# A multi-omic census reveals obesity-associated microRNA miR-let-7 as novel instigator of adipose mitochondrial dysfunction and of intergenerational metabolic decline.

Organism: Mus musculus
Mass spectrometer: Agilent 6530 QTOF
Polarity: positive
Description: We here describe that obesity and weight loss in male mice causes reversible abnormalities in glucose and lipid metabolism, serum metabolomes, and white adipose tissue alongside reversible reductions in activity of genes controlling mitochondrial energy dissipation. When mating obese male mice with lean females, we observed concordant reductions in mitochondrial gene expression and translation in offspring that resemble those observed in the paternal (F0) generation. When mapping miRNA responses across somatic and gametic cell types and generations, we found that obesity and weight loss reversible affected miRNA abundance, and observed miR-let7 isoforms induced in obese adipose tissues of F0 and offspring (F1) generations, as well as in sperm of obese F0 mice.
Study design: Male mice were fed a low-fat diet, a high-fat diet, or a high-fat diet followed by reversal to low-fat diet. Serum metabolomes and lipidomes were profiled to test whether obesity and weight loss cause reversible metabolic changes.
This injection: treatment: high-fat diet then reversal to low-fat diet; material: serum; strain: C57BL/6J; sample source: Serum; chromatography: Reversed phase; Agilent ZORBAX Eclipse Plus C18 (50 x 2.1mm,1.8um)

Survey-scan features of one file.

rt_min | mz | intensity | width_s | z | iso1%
7.46 | 430.917 | 7.2e2 | 3 | - | -
7.46 | 854.581 | 3.4e3 | 4 | 1 | 54
7.46 | 226.954 | 1.9e3 | 3 | - | -
7.46 | 861.602 | 8.8e2 | 7 | - | -
7.46 | 875.512 | 7.7e2 | 2 | - | -
7.47 | 815.512 | 2.7e3 | 3 | 1 | 46
7.47 | 831.481 | 1.5e3 | 3 | 1 | 57
7.47 | 217.105 | 1.3e3 | 24 | - | -
7.47 | 352.337 | 9.4e2 | 8 | - | -
7.47 | 273.163 | 7.6e2 | 3 | - | -
7.48 | 342.374 | 1.4e3 | 3 | - | -
7.48 | 861.611 | 8.2e2 | 24 | 1 | 36
7.48 | 901.441 | 8.1e2 | 1 | - | -
7.48 | 430.912 | 7.4e2 | 3 | - | -
7.48 | 443.305 | 1.7e3 | 59 | - | -
7.48 | 894.480 | 1.4e3 | 4 | - | -
7.48 | 391.278 | 9.4e2 | 2 | - | -
7.48 | 635.454 | 7.3e2 | 2 | - | -
7.48 | 147.980 | 6.8e2 | 2 | - | -
7.49 | 787.466 | 1.8e3 | 3 | 1 | 43
7.49 | 483.244 | 8.2e2 | 5 | - | -
7.49 | 478.293 | 6.7e2 | 4 | - | -
7.50 | 771.486 | 3.2e3 | 3 | - | -
7.50 | 228.269 | 3.8e3 | 69 | - | -
7.50 | 145.079 | 1.3e3 | 6 | - | -
7.50 | 458.277 | 1.3e3 | 4 | - | -
7.50 | 143.959 | 8.4e2 | 15 | - | -
7.50 | 352.340 | 8.0e2 | 7 | - | -
7.51 | 727.462 | 3.3e3 | 3 | 1 | 40
7.51 | 743.434 | 1.6e3 | 4 | 1 | 54
7.51 | 523.352 | 1.1e3 | 3 | - | -
7.51 | 128.152 | 9.1e2 | 5 | - | -
7.51 | 158.155 | 6.7e2 | 6 | - | -
7.51 | 341.287 | 1.0e3 | 3 | - | -
7.51 | 135.004 | 7.9e2 | 7 | - | -
7.51 | 501.163 | 7.6e2 | 12 | - | -
7.51 | 178.122 | 6.8e2 | 7 | - | -
7.52 | 114.066 | 9.7e2 | 3 | - | -
7.52 | 341.283 | 1.2e3 | 12 | - | -
7.52 | 391.286 | 7.7e2 | 4 | - | -
7.53 | 683.434 | 2.8e3 | 3 | 1 | 43
7.53 | 229.271 | 8.1e2 | 5 | - | -
7.53 | 145.111 | 7.7e2 | 8 | - | -
7.54 | 472.323 | 1.3e3 | 2 | - | -
7.54 | 699.406 | 1.0e3 | 6 | 1 | 52
7.54 | 339.274 | 8.2e2 | 8 | - | -
7.54 | 477.281 | 7.9e2 | 5 | - | -
7.54 | 405.295 | 6.8e2 | 7 | - | -
7.55 | 639.407 | 2.2e3 | 3 | - | -
7.55 | 257.303 | 8.8e2 | 11 | - | -
7.55 | 273.169 | 7.4e2 | 1 | - | -
7.55 | 426.218 | 3.2e3 | 3 | - | -
7.55 | 441.190 | 2.6e3 | 2 | - | -
7.56 | 417.295 | 1.4e3 | 6 | - | -
7.56 | 100.157 | 1.3e3 | 5 | - | -
7.56 | 150.026 | 9.6e2 | 10 | - | -
7.56 | 655.384 | 9.3e2 | 4 | 1 | 65
7.56 | 501.165 | 8.1e2 | 4 | - | -
7.56 | 178.124 | 7.8e2 | 8 | - | -
7.56 | 100.187 | 7.1e2 | 6 | - | -
7.56 | 915.412 | 1.6e3 | 4 | - | -
7.57 | 595.381 | 1.8e3 | 4 | - | -
7.57 | 485.194 | 1.2e3 | 11 | - | -
7.57 | 182.191 | 9.4e2 | 8 | - | -
7.57 | 428.306 | 9.4e2 | 2 | - | -
7.57 | 901.439 | 9.3e2 | 4 | - | -
7.57 | 263.077 | 8.8e2 | 5 | - | -
7.57 | 124.086 | 8.0e2 | 6 | - | -
7.57 | 429.314 | 7.9e2 | 6 | - | -
7.57 | 65.019 | 1.1e3 | 6 | - | -
7.57 | 294.177 | 1.0e3 | 7 | - | -
7.57 | 304.297 | 8.6e2 | 2 | - | -
7.57 | 611.351 | 7.2e2 | 2 | - | -
7.57 | 274.271 | 6.9e2 | 6 | - | -
7.58 | 551.357 | 2.1e3 | 4 | 1 | 27
7.58 | 426.313 | 8.5e2 | 5 | - | -
7.58 | 158.962 | 9.3e2 | 4 | - | -
7.59 | 507.329 | 2.6e3 | 3 | 1 | 32
7.59 | 523.338 | 1.2e3 | 3 | - | -
7.59 | 463.304 | 3.6e3 | 3 | 1 | 30
7.59 | 370.296 | 3.1e3 | 3 | 1 | 34
7.59 | 415.320 | 1.2e3 | 2 | - | -
7.59 | 435.252 | 9.2e2 | 4 | - | -
7.59 | 523.351 | 8.6e2 | 4 | - | -
7.59 | 479.280 | 8.3e2 | 4 | - | -
7.59 | 424.363 | 6.8e2 | 4 | - | -
7.60 | 414.322 | 3.8e3 | 3 | - | -
7.60 | 103.131 | 1.1e3 | 25 | - | -
7.61 | 480.239 | 1.1e3 | 9 | - | -
7.61 | 997.693 | 7.0e2 | 10 | - | -
7.61 | 145.076 | 1.4e3 | 8 | - | -
7.61 | 496.344 | 7.3e2 | 5 | - | -
7.62 | 342.371 | 1.7e3 | 6 | - | -
7.62 | 417.300 | 1.2e3 | 3 | - | -
7.62 | 64.081 | 9.1e2 | 24 | - | -
7.62 | 158.153 | 8.2e2 | 3 | - | -
7.63 | 501.172 | 8.7e2 | 4 | - | -
7.63 | 304.301 | 8.2e2 | 5 | - | -
7.63 | 229.270 | 7.9e2 | 3 | - | -
7.63 | 121.170 | 8.7e2 | 3 | - | -
7.63 | 332.213 | 7.7e2 | 2 | - | -
7.63 | 116.105 | 7.0e2 | 2 | - | -
7.64 | 261.135 | 1.0e3 | 4 | - | -
7.64 | 263.077 | 7.5e2 | 2 | - | -
7.64 | 810.562 | 1.1e3 | 16 | - | -
7.65 | 399.220 | 9.4e2 | 1 | - | -
7.65 | 845.518 | 7.6e2 | 7 | 1 | 80
7.66 | 634.456 | 1.3e3 | 6 | - | -
7.66 | 226.951 | 2.5e3 | 19 | - | -
7.66 | 339.271 | 9.3e2 | 7 | - | -
7.67 | 463.294 | 7.8e2 | 2 | - | -
7.67 | 331.212 | 7.6e2 | 10 | - | -
7.67 | 800.493 | 9.9e2 | 5 | 1 | 65
7.67 | 380.334 | 8.8e2 | 4 | - | -
7.67 | 756.471 | 8.2e2 | 5 | 1 | 57
7.67 | 663.456 | 6.7e2 | 8 | - | -
7.68 | 901.445 | 1.4e3 | 8 | 1 | 35
7.68 | 391.285 | 1.1e3 | 3 | - | -
7.68 | 458.338 | 9.4e2 | 3 | - | -
7.68 | 257.301 | 8.0e2 | 7 | - | -
7.68 | 447.346 | 1.6e3 | 26 | - | -
7.68 | 458.279 | 1.1e3 | 4 | - | -
7.68 | 917.417 | 9.3e2 | 7 | - | -
7.68 | 145.115 | 8.4e2 | 6 | - | -
7.68 | 756.463 | 8.2e2 | 3 | 1 | 56
7.68 | 100.185 | 7.3e2 | 4 | - | -
7.69 | 399.214 | 1.3e3 | 4 | - | -
7.69 | 100.157 | 1.2e3 | 14 | - | -
7.69 | 147.981 | 7.5e2 | 11 | - | -
7.69 | 158.965 | 1.3e3 | 12 | - | -
7.69 | 294.181 | 9.5e2 | 6 | - | -
7.69 | 362.928 | 6.7e2 | 2 | - | -
7.71 | 90.977 | 2.3e3 | 68 | - | -
7.71 | 480.231 | 9.6e2 | 2 | - | -
7.71 | 712.441 | 7.0e2 | 4 | - | -
7.72 | 342.370 | 1.4e3 | 6 | - | -
7.72 | 634.448 | 8.7e2 | 2 | - | -
7.72 | 276.168 | 1.1e3 | 23 | - | -
7.72 | 150.028 | 8.9e2 | 7 | - | -
7.72 | 178.121 | 7.6e2 | 3 | - | -
7.72 | 767.526 | 7.2e2 | 4 | - | -
7.73 | 391.281 | 8.8e2 | 3 | - | -
7.73 | 915.416 | 2.9e3 | 7 | 1 | 56
7.73 | 257.306 | 9.6e2 | 8 | - | -
7.74 | 294.184 | 7.5e2 | 4 | - | -
7.75 | 522.595 | 8.4e2 | 9 | - | -
7.76 | 430.915 | 9.8e2 | 12 | - | -
7.77 | 458.285 | 1.1e3 | 4 | - | -
7.77 | 341.273 | 8.2e2 | 4 | - | -
7.77 | 150.024 | 6.7e2 | 2 | - | -
7.78 | 861.607 | 8.2e2 | 3 | - | -
7.78 | 471.270 | 6.8e2 | 4 | - | -
7.79 | 121.170 | 1.0e3 | 10 | - | -
7.79 | 448.348 | 9.2e2 | 9 | - | -
7.79 | 271.151 | 8.5e2 | 4 | - | -
7.79 | 485.193 | 1.2e3 | 6 | - | -
7.79 | 362.926 | 7.8e2 | 11 | - | -
7.79 | 216.923 | 6.7e2 | 4 | - | -
7.80 | 147.983 | 7.3e2 | 4 | - | -
7.80 | 340.359 | 1.7e3 | 19 | - | -
7.80 | 135.003 | 7.0e2 | 13 | - | -
7.81 | 124.087 | 8.1e2 | 27 | - | -
7.81 | 679.469 | 6.9e2 | 2 | - | -
7.81 | 399.214 | 6.9e2 | 2 | - | -
7.82 | 480.236 | 1.2e3 | 7 | - | -
7.82 | 663.456 | 7.6e2 | 4 | - | -
7.82 | 145.110 | 7.3e2 | 5 | - | -
7.82 | 405.299 | 6.9e2 | 4 | - | -
7.82 | 122.094 | 1.1e3 | 4 | - | -
7.83 | 556.437 | 1.3e3 | 6 | - | -
7.83 | 263.077 | 7.0e2 | 7 | - | -
7.84 | 447.350 | 1.5e3 | 4 | - | -
7.84 | 556.443 | 1.2e3 | 4 | - | -
7.84 | 195.124 | 8.0e2 | 8 | - | -
7.84 | 899.431 | 1.1e3 | 3 | - | -
7.84 | 294.180 | 9.9e2 | 8 | - | -
7.84 | 659.476 | 8.5e2 | 5 | - | -
7.84 | 271.156 | 8.4e2 | 4 | - | -
7.84 | 147.982 | 8.2e2 | 4 | - | -
7.84 | 167.033 | 8.0e2 | 4 | - | -
7.84 | 471.275 | 7.4e2 | 6 | - | -
7.85 | 229.272 | 7.9e2 | 18 | - | -
7.85 | 498.904 | 7.4e2 | 3 | - | -
7.85 | 385.292 | 2.6e3 | 6 | - | -
7.85 | 182.190 | 1.2e3 | 15 | - | -
7.85 | 363.313 | 1.0e3 | 2 | 1 | 36
7.85 | 455.310 | 9.0e2 | 2 | - | -
7.85 | 430.319 | 8.6e2 | 4 | - | -
7.85 | 517.368 | 7.2e2 | 8 | - | -
7.85 | 522.361 | 7.1e2 | 5 | - | -
7.86 | 342.373 | 1.4e3 | 21 | - | -
7.86 | 425.360 | 8.7e2 | 3 | - | -
7.86 | 767.530 | 7.2e2 | 9 | - | -
7.87 | 130.159 | 3.5e3 | 64 | 1 | 12
7.87 | 406.204 | 1.7e3 | 22 | 1 | 36
7.87 | 381.336 | 7.8e2 | 4 | - | -
7.87 | 512.417 | 1.7e3 | 4 | 1 | 35
7.88 | 468.391 | 1.9e3 | 6 | 1 | 46
7.88 | 341.270 | 1.7e3 | 4 | - | -
7.88 | 732.540 | 8.9e2 | 4 | 1 | 71
7.89 | 227.126 | 1.8e3 | 15 | - | -
7.89 | 122.092 | 1.3e3 | 6 | - | -
7.89 | 436.187 | 8.8e2 | 1 | - | -
7.89 | 678.472 | 7.9e2 | 3 | - | -
7.89 | 380.337 | 2.8e3 | 6 | - | -
7.89 | 226.952 | 2.7e3 | 10 | - | -
7.89 | 424.364 | 2.4e3 | 5 | - | -
7.89 | 688.525 | 1.5e3 | 4 | - | -
7.89 | 386.293 | 8.2e2 | 3 | - | -
7.89 | 136.057 | 8.1e2 | 7 | - | -
7.89 | 151.102 | 7.3e2 | 2 | - | -
7.89 | 216.923 | 7.2e2 | 6 | - | -
7.90 | 688.518 | 1.5e3 | 3 | - | -
7.90 | 341.266 | 1.4e3 | 3 | - | -
7.90 | 413.240 | 1.0e3 | 2 | - | -
7.90 | 485.196 | 1.0e3 | 2 | - | -
7.90 | 459.273 | 7.6e2 | 3 | - | -
7.90 | 861.615 | 8.6e2 | 8 | - | -
7.90 | 331.211 | 7.7e2 | 4 | - | -
7.91 | 340.360 | 1.5e3 | 7 | - | -
7.91 | 406.208 | 1.3e3 | 2 | - | -
7.91 | 430.916 | 9.9e2 | 5 | - | -
7.91 | 294.940 | 6.9e2 | 17 | - | -
7.91 | 147.986 | 6.9e2 | 2 | - | -
7.91 | 644.490 | 1.6e3 | 4 | 1 | 57
7.91 | 64.082 | 9.0e2 | 5 | - | -
7.92 | 644.498 | 2.1e3 | 2 | - | -
7.92 | 391.277 | 1.1e3 | 3 | - | -
7.92 | 407.205 | 6.9e2 | 3 | - | -
7.93 | 273.223 | 2.4e3 | 2 | - | -
7.93 | 227.127 | 1.3e3 | 2 | - | -
7.93 | 352.338 | 8.9e2 | 32 | - | -
7.93 | 605.429 | 8.4e2 | 2 | - | -
7.93 | 421.479 | 7.9e2 | 2 | - | -
7.93 | 637.468 | 7.3e2 | 4 | - | -
7.94 | 600.469 | 2.8e3 | 3 | 1 | 33
7.94 | 158.964 | 1.4e3 | 8 | - | -
7.94 | 455.304 | 9.4e2 | 6 | - | -
7.94 | 443.310 | 1.7e3 | 4 | - | -
7.95 | 556.441 | 3.1e3 | 3 | 1 | 31
7.95 | 834.455 | 1.0e3 | 10 | - | -
7.95 | 561.390 | 9.5e2 | 2 | - | -
7.96 | 943.992 | 2.0e3 | 47 | - | -
7.96 | 257.304 | 1.1e3 | 8 | - | -
7.96 | 457.274 | 4.1e3 | 63 | 1 | 34
7.96 | 427.248 | 2.5e3 | 3 | - | -
7.96 | 355.281 | 9.2e2 | 7 | - | -
7.96 | 127.109 | 7.8e2 | 4 | - | -
7.96 | 533.341 | 6.7e2 | 4 | - | -
7.97 | 327.382 | 3.6e3 | 36 | 1 | 14
7.97 | 517.374 | 1.1e3 | 2 | - | -
7.97 | 485.194 | 9.7e2 | 4 | - | -
7.97 | 186.980 | 8.0e2 | 6 | - | -
7.97 | 792.428 | 7.2e2 | 7 | - | -
7.98 | 473.347 | 1.6e3 | 3 | - | -
7.98 | 722.511 | 1.1e3 | 6 | 1 | 45
7.98 | 143.961 | 7.3e2 | 8 | - | -
7.98 | 90.507 | 7.0e2 | 10 | - | -
7.98 | 429.317 | 3.2e3 | 3 | 1 | 36
7.98 | 790.430 | 9.0e2 | 7 | - | -
7.98 | 489.319 | 8.5e2 | 3 | - | -
7.99 | 614.471 | 7.8e2 | 3 | - | -
7.99 | 435.337 | 7.7e2 | 6 | - | -
7.99 | 297.243 | 6.9e2 | 2 | - | -
7.99 | 357.240 | 3.5e3 | 2 | - | -
7.99 | 445.288 | 1.2e3 | 3 | - | -
7.99 | 128.152 | 7.8e2 | 3 | - | -
7.99 | 746.409 | 6.9e2 | 6 | - | -
8.00 | 401.265 | 1.8e3 | 3 | 1 | 30
8.00 | 722.501 | 1.1e3 | 7 | - | -
8.00 | 407.336 | 1.1e3 | 2 | - | -
8.00 | 151.097 | 7.2e2 | 1 | - | -
8.00 | 496.344 | 6.9e2 | 3 | - | -
8.00 | 391.284 | 1.6e3 | 10 | - | -
8.00 | 834.444 | 6.7e2 | 2 | 1 | 49
8.00 | 263.079 | 6.7e2 | 10 | - | -
8.01 | 85.102 | 3.7e3 | 11 | - | -
8.01 | 663.452 | 1.0e3 | 14 | 1 | 53
8.01 | 239.150 | 7.5e2 | 6 | - | -
8.01 | 459.287 | 7.3e2 | 4 | - | -
8.01 | 146.980 | 2.1e3 | 2 | - | -
8.01 | 130.158 | 1.7e3 | 2 | - | -
8.01 | 350.325 | 1.4e3 | 7 | - | -
8.01 | 394.346 | 1.1e3 | 4 | - | -
8.01 | 678.477 | 9.5e2 | 11 | - | -
8.01 | 615.459 | 9.3e2 | 5 | 2 | 55
8.01 | 438.380 | 9.1e2 | 4 | - | -
8.01 | 607.262 | 7.3e2 | 2 | - | -
8.02 | 447.347 | 2.7e3 | 10 | - | -
8.02 | 480.234 | 1.7e3 | 8 | - | -
8.02 | 57.071 | 1.5e3 | 8 | - | -
8.03 | 158.154 | 2.5e3 | 2 | - | -
8.03 | 114.067 | 1.7e3 | 11 | - | -
8.03 | 276.168 | 1.7e3 | 9 | - | -
8.03 | 294.183 | 1.1e3 | 2 | - | -
8.03 | 195.123 | 9.7e2 | 9 | - | -
8.03 | 482.401 | 9.2e2 | 7 | - | -
8.03 | 263.075 | 8.7e2 | 9 | - | -
8.03 | 585.395 | 7.2e2 | 3 | 1 | 56
8.03 | 279.158 | 6.7e2 | 7 | - | -
8.03 | 288.180 | 6.7e2 | 4 | - | -
8.03 | 121.140 | 2.2e3 | 20 | - | -
8.03 | 271.154 | 7.1e2 | 7 | - | -
8.04 | 394.352 | 1.1e3 | 7 | - | -
8.04 | 426.316 | 9.1e2 | 2 | - | -
8.04 | 637.466 | 7.6e2 | 3 | - | -
8.05 | 399.303 | 7.7e2 | 4 | - | -
8.06 | 294.178 | 1.1e3 | 7 | - | -
8.06 | 195.126 | 8.4e2 | 3 | - | -
8.06 | 426.310 | 7.4e2 | 3 | - | -
8.07 | 810.549 | 7.1e2 | 2 | - | -
8.07 | 427.244 | 1.0e3 | 3 | - | -
8.07 | 216.924 | 8.4e2 | 3 | - | -
8.09 | 509.280 | 6.8e2 | 2 | - | -
8.09 | 455.311 | 1.1e3 | 4 | - | -
8.10 | 261.134 | 1.3e3 | 8 | - | -
8.10 | 331.210 | 7.1e2 | 10 | - | -
8.10 | 136.053 | 6.8e2 | 4 | - | -
8.11 | 383.209 | 8.0e2 | 3 | - | -
8.11 | 663.449 | 7.3e2 | 4 | - | -
8.12 | 64.104 | 6.9e2 | 4 | - | -
8.12 | 429.312 | 1.0e3 | 3 | - | -
8.12 | 722.508 | 6.7e2 | 5 | - | -
8.13 | 447.343 | 1.3e3 | 2 | - | -
8.14 | 420.881 | 1.0e3 | 5 | - | -
8.15 | 104.107 | 2.3e3 | 9 | - | -
8.15 | 434.331 | 1.4e3 | 4 | - | -
8.15 | 430.914 | 3.2e3 | 6 | - | -
8.15 | 770.849 | 1.5e3 | 4 | - | -
8.15 | 399.307 | 1.2e3 | 6 | - | -
8.16 | 509.287 | 1.1e3 | 5 | - | -
8.16 | 702.863 | 1.7e3 | 6 | - | -
8.16 | 509.279 | 1.3e3 | 4 | 1 | 27
8.16 | 838.836 | 1.1e3 | 4 | - | -
8.16 | 941.703 | 7.2e2 | 6 | - | -
8.17 | 983.713 | 1.1e3 | 8 | 1 | 81
8.17 | 974.803 | 1.0e3 | 4 | - | -
8.17 | 906.825 | 9.8e2 | 5 | - | -
8.17 | 997.696 | 9.2e2 | 3 | - | -
8.17 | 136.049 | 8.3e2 | 5 | - | -
8.17 | 488.876 | 7.9e2 | 2 | - | -
8.17 | 566.887 | 2.2e3 | 5 | 1 | 18
8.17 | 634.875 | 2.0e3 | 6 | - | -
8.17 | 294.939 | 1.9e3 | 7 | - | -
8.17 | 427.250 | 1.5e3 | 4 | 1 | 42
8.17 | 216.924 | 1.1e3 | 4 | - | -
8.17 | 1042.799 | 7.5e2 | 4 | - | -
8.17 | 352.899 | 7.0e2 | 6 | - | -
8.18 | 362.924 | 3.2e3 | 4 | - | -
8.18 | 899.439 | 2.7e3 | 5 | 1 | 47
8.18 | 485.191 | 1.8e3 | 11 | - | -
8.18 | 135.003 | 1.1e3 | 7 | - | -
8.18 | 901.423 | 1.0e3 | 5 | - | -
8.18 | 487.176 | 7.1e2 | 2 | - | -
8.19 | 455.304 | 2.0e3 | 12 | 1 | 30
8.19 | 447.337 | 7.8e2 | 3 | - | -
8.19 | 379.918 | 1.1e3 | 3 | - | -
8.19 | 305.156 | 9.1e2 | 4 | - | -
8.19 | 583.879 | 8.4e2 | 3 | - | -
8.19 | 663.458 | 7.3e2 | 4 | - | -
8.20 | 243.940 | 4.0e3 | 2 | - | -
8.20 | 379.913 | 1.0e3 | 2 | - | -
8.20 | 464.889 | 9.9e2 | 2 | - | -
8.20 | 311.933 | 8.9e2 | 3 | - | -
8.20 | 566.860 | 8.1e2 | 1 | - | -
8.20 | 413.270 | 7.6e2 | 2 | - | -
8.21 | 175.953 | 3.4e3 | 2 | - | -
8.21 | 181.950 | 2.6e3 | 2 | - | -
8.21 | 277.920 | 2.4e3 | 2 | - | -
8.21 | 771.480 | 8.1e2 | 6 | - | -
8.21 | 683.427 | 7.0e2 | 8 | - | -
8.21 | 260.932 | 3.3e3 | 2 | - | -
8.21 | 345.906 | 2.1e3 | 2 | - | -
8.21 | 619.426 | 9.6e2 | 3 | - | -
8.21 | 873.613 | 8.4e2 | 2 | - | -
8.22 | 162.906 | 3.9e3 | 2 | - | -
8.22 | 247.882 | 1.8e3 | 1 | - | -
8.22 | 575.404 | 1.5e3 | 3 | - | -
8.22 | 269.864 | 8.9e2 | 2 | - | -
8.22 | 227.125 | 2.6e3 | 10 | - | -
8.22 | 318.891 | 7.1e2 | 2 | - | -
8.23 | 261.130 | 2.8e3 | 4 | - | -
8.23 | 165.926 | 1.6e3 | 2 | - | -
8.23 | 173.076 | 1.1e3 | 2 | - | -
8.23 | 576.403 | 1.0e3 | 3 | - | -
8.23 | 105.042 | 7.9e2 | 5 | - | -
8.23 | 457.311 | 7.4e2 | 2 | - | -
8.23 | 167.922 | 6.8e2 | 2 | - | -
8.23 | 82.946 | 3.3e3 | 2 | - | -
8.23 | 399.305 | 2.5e3 | 3 | 1 | 19
8.23 | 487.356 | 1.9e3 | 2 | - | -
8.23 | 355.280 | 1.8e3 | 14 | - | -
8.23 | 531.383 | 1.5e3 | 4 | - | -
8.23 | 727.456 | 7.5e2 | 5 | - | -
8.24 | 135.002 | 1.6e3 | 2 | - | -
8.24 | 447.104 | 1.3e3 | 3 | - | -
8.25 | 379.111 | 3.8e3 | 1 | - | -
8.25 | 420.881 | 2.1e3 | 1 | - | -
8.25 | 218.919 | 1.9e3 | 2 | - | -
8.25 | 901.415 | 1.8e3 | 2 | - | -
